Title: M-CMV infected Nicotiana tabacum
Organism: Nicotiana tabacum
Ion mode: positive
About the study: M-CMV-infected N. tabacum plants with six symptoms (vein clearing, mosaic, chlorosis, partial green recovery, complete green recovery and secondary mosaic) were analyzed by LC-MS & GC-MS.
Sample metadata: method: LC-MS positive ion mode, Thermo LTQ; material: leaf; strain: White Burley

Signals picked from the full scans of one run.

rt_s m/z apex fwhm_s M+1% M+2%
315 380.4 9.7e3 9 - -
315 507.3 9.2e3 7 - -
316 91.0 3.4e4 30 - -
316 767.8 2.1e4 3 - -
316 864.8 1.7e4 3 56 -
316 192.2 1.4e4 2 - -
316 243.3 1.3e4 7 - -
316 368.5 1.2e4 8 - -
316 759.5 1.0e4 4 - -
316 288.5 5.5e4 2 - -
316 769.3 5.2e4 2 29 20
316 307.2 3.8e4 2 - -
316 773.8 3.7e4 18 51 -
316 882.1 2.4e4 13 75 -
316 105.0 2.2e4 5 - -
316 413.3 2.1e4 3 24 28
316 695.6 2.0e4 2 - -
316 308.2 1.6e4 2 - -
316 741.4 1.5e4 3 73 -
316 880.7 1.4e4 6 - -
316 908.1 1.4e4 6 - -
316 760.8 1.3e4 12 - -
316 262.3 1.3e4 6 - -
316 960.2 1.3e4 5 - -
316 483.5 1.2e4 5 - -
316 246.2 1.2e4 3 - -
316 713.4 1.1e4 4 - -
316 367.5 1.1e4 2 - -
316 828.4 1.1e4 3 - -
316 142.2 1.0e4 3 - -
316 808.4 1.0e4 3 - -
316 780.8 9.8e3 5 - -
316 574.9 9.8e3 3 - -
316 780.0 9.7e3 5 - -
316 722.7 9.5e3 4 - -
316 861.1 9.2e3 3 - -
316 350.2 8.8e3 2 - -
317 383.5 2.1e4 3 - -
317 825.0 1.1e4 2 - -
317 681.7 3.9e4 2 57 -
317 836.6 1.1e4 5 63 -
317 491.5 9.3e3 3 - -
317 389.4 5.4e4 3 34 -
317 723.6 3.1e4 3 - -
317 527.7 1.4e4 2 - -
317 270.4 1.4e4 2 - -
317 685.2 1.2e4 10 - -
317 813.6 1.1e4 5 - -
317 650.7 9.6e3 5 - -
317 802.8 8.9e3 2 - -
318 332.3 2.3e4 2 - -
318 706.9 1.9e4 3 55 -
318 267.3 1.4e4 5 - -
318 276.2 1.4e4 10 - -
318 929.7 1.1e4 4 92 -
318 637.4 9.8e3 3 - -
318 657.7 8.8e3 8 - -
318 996.8 1.2e4 5 - -
318 858.6 1.2e4 11 78 -
318 643.6 1.0e4 5 - -
318 462.4 9.9e3 2 - -
319 327.3 4.2e4 4 - -
319 314.3 2.8e4 2 - -
319 532.5 2.5e4 2 - -
319 300.2 2.3e4 1 - -
319 738.3 2.1e4 7 - -
319 328.3 1.9e4 3 - -
319 221.2 1.7e4 2 - -
319 372.2 1.5e4 2 - -
319 417.4 1.1e4 3 - -
319 584.5 9.7e3 2 - -
319 308.6 9.4e3 4 - -
319 294.9 4.5e4 5 - -
319 508.8 3.7e4 4 - -
319 618.6 3.6e4 2 61 -
319 317.3 2.7e4 2 - -
319 601.4 1.9e4 4 - -
319 149.0 5.2e4 2 - -
319 293.3 4.2e4 3 - -
319 522.9 4.1e4 1 - -
319 294.3 3.1e4 2 - -
319 577.3 3.1e4 1 - -
319 338.1 2.9e4 3 - -
319 297.1 2.1e4 4 - -
319 612.7 1.5e4 2 - -
319 313.2 1.5e4 4 - -
319 645.0 1.4e4 3 - -
319 595.0 1.1e4 2 - -
319 411.4 9.5e3 6 - -
320 687.5 3.1e4 2 32 28
320 315.3 1.9e4 3 - -
320 682.2 1.9e4 2 - -
320 683.3 1.4e4 2 - -
320 370.2 1.3e4 2 - -
320 592.7 9.0e3 3 - -
320 306.2 5.3e4 2 - -
320 576.7 9.8e3 5 - -
320 936.7 8.8e3 4 - -
321 554.7 5.2e4 2 38 -
321 578.1 4.9e4 3 - -
